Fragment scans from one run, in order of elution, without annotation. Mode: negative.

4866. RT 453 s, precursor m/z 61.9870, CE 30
61.987   1.00

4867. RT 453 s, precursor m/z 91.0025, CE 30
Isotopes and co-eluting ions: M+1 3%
50.836   1.00
63.778   0.86
65.059   0.83
74.520   0.84

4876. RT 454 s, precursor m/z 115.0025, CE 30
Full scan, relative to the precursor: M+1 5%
59.013   0.11
71.013   0.26
72.992   0.01
87.008   1.00
115.003   0.07

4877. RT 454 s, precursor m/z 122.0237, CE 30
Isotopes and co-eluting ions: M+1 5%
78.034   0.21
112.103   0.04
114.958   0.03
122.024   1.00

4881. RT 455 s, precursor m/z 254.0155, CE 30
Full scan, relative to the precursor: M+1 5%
61.987   1.00
235.993   0.01

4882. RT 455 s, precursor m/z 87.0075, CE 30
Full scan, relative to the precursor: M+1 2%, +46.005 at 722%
59.012   0.02
63.992   0.02
72.992   0.11
87.008   1.00

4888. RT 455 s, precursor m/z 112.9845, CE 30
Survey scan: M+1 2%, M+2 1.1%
69.108   0.18
85.028   1.00
96.040   0.17

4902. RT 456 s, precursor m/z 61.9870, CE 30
61.987   1.00

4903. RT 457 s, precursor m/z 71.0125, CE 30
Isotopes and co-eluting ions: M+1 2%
53.002   0.03
56.009   0.01
59.090   0.01
60.364   0.01
68.556   0.01
71.013   1.00

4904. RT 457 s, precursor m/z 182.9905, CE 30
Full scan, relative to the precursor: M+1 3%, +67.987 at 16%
71.013   0.48
115.003   1.00
136.985   0.02

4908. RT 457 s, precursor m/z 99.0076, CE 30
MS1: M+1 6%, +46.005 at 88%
53.135   0.03
71.013   1.00
71.787   0.03
80.468   0.03
95.635   0.03
99.008   0.23

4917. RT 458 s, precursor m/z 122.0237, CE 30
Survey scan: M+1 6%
55.074   0.03
67.003   0.03
78.034   0.24
94.029   0.04
122.024   1.00

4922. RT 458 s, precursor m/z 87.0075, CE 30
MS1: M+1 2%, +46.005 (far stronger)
59.012   0.07
61.963   0.01
72.992   0.09
82.920   0.01
87.008   1.00

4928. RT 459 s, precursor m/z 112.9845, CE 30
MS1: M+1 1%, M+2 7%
63.896   0.19
85.028   1.00

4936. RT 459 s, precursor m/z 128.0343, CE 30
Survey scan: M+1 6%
82.028   0.01
128.034   1.00

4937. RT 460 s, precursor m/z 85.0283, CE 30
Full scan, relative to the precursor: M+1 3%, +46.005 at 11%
55.948   0.03
60.847   0.03
63.676   0.03
85.028   1.00

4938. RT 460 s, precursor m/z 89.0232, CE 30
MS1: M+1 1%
59.013   0.93
68.022   0.04
71.013   0.26
89.023   1.00

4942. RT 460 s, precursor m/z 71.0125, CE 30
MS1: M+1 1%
71.013   1.00

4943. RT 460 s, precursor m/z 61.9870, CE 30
61.987   1.00

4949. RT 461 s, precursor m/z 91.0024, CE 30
51.997   0.87
61.452   0.91
79.362   0.89
83.763   1.00

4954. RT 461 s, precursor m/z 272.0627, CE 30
61.987   1.00

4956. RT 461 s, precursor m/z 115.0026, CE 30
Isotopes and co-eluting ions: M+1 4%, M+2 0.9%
71.013   1.00
87.008   0.23

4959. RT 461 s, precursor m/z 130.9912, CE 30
61.987   1.00
130.992   0.03

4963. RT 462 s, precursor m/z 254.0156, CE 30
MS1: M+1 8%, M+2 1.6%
61.987   1.00
215.154   0.02

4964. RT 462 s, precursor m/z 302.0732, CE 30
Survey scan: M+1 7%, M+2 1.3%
61.987   1.00

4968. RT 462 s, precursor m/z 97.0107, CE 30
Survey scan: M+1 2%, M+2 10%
62.068   0.15
69.016   0.71
78.958   1.00

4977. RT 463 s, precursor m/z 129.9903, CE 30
61.987   1.00
63.437   0.03
76.237   0.03

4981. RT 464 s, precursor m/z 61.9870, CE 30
61.987   1.00

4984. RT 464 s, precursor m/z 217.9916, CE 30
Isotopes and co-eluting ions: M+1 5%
61.987   0.02
71.013   0.03
72.992   0.02
89.023   0.01
115.003   0.21
133.013   1.00
149.045   0.02
175.024   0.01
217.991   0.01

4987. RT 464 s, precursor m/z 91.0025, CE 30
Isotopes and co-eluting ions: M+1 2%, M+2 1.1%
66.450   1.00
71.298   0.81

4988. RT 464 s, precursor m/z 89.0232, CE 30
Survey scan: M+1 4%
51.419   0.05
59.013   0.14
59.314   0.06
62.318   0.05
70.776   0.06
89.023   1.00

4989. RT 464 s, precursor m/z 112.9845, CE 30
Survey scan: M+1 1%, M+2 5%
60.114   0.62
65.435   0.61
72.576   0.64
85.028   1.00
91.990   0.65
99.856   0.61
108.639   0.67

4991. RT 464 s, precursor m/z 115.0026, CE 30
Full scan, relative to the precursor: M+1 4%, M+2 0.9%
53.248   0.01
60.474   0.02
71.013   1.00
72.285   0.01
87.008   0.02
115.003   0.10

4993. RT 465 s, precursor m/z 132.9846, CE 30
71.013   0.55
72.992   0.12
89.023   0.08
115.003   1.00

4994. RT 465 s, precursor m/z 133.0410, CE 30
71.013   0.56
72.992   0.13
89.023   0.08
115.003   1.00

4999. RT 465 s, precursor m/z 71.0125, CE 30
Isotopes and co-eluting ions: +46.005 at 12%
71.013   1.00

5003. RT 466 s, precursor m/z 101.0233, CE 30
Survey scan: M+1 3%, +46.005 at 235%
55.018   0.32
56.918   0.22
73.028   1.00
101.023   0.33

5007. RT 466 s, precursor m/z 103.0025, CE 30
59.012   1.00
60.744   0.12

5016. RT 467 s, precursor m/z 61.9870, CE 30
61.987   1.00

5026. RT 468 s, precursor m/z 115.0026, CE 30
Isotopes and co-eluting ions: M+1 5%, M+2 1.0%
57.785   0.02
71.013   1.00
87.745   0.02
115.003   0.13

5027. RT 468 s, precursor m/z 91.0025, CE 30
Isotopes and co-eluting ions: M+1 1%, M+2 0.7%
62.246   1.00

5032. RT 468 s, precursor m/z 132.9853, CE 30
71.013   0.58
72.992   0.11
89.023   0.07
115.003   1.00

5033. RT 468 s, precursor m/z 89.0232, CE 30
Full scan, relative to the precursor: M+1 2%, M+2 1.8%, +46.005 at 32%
53.602   0.07
59.012   0.06
71.013   0.07
89.023   1.00

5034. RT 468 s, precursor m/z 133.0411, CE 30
71.013   0.58
72.992   0.13
89.023   0.08
115.003   1.00

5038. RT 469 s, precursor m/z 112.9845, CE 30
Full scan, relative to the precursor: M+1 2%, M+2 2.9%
63.107   1.00
63.621   0.92
92.515   1.00

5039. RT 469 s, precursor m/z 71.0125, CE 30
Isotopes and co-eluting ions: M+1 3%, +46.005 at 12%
71.013   1.00

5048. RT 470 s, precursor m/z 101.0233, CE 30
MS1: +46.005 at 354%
70.979   0.22
72.080   0.23
73.028   1.00
101.023   0.27

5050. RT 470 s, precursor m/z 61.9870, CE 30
61.987   1.00

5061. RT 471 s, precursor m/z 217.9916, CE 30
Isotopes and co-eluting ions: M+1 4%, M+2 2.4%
61.987   0.02
71.013   0.03
72.992   0.02
89.023   0.01
115.003   0.21
132.989   0.01
133.013   1.00

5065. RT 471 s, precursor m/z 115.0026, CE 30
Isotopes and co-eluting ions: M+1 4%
50.266   0.01
59.448   0.01
68.513   0.02
71.013   1.00
115.003   0.12

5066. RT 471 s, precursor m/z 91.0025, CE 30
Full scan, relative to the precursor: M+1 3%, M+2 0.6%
63.986   0.87
72.992   1.00
82.366   0.90
89.492   0.88

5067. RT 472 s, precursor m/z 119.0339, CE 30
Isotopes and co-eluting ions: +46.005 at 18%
76.533   0.15
90.354   0.14
116.175   0.12
119.034   1.00

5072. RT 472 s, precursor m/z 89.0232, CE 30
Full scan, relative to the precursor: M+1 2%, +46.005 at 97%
59.013   0.08
77.945   0.06
89.023   1.00

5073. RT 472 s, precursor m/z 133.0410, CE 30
71.013   0.66
72.992   0.13
89.023   0.08
115.003   1.00

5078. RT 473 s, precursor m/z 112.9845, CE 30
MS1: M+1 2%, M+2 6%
53.444   0.87
57.081   0.84
60.793   0.92
63.947   1.00
106.355   0.91

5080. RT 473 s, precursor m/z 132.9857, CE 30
71.013   0.56
72.992   0.12
89.023   0.06
115.003   1.00

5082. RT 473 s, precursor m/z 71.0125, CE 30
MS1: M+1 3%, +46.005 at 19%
71.013   1.00

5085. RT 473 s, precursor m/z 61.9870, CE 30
61.987   1.00

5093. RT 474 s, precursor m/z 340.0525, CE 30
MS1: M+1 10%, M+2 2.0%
61.987   1.00
178.050   0.05

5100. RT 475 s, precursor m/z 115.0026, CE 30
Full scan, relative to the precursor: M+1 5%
68.781   0.02
71.013   1.00
79.262   0.02
85.288   0.02
105.193   0.02
115.003   0.15

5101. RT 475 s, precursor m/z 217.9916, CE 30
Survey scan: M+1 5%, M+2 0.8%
61.987   0.01
71.013   0.03
72.992   0.02
115.003   0.19
132.989   0.01
133.013   1.00
217.992   0.01

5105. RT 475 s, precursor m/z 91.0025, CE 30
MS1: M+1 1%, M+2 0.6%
50.015   0.74
51.915   0.82
53.969   0.84
61.046   0.98
65.916   0.84
74.991   1.00
78.050   0.95

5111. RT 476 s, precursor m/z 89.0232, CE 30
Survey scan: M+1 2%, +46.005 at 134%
89.023   1.00

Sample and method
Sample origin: Arabidopsis thaliana
Instrument: Thermo Q Exactive HF hybrid Orbitrap
Material: plant tissue
Method: HILIC amide, negative mode
Data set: Arabidopsis Nit1 knockout metabolomics
Repository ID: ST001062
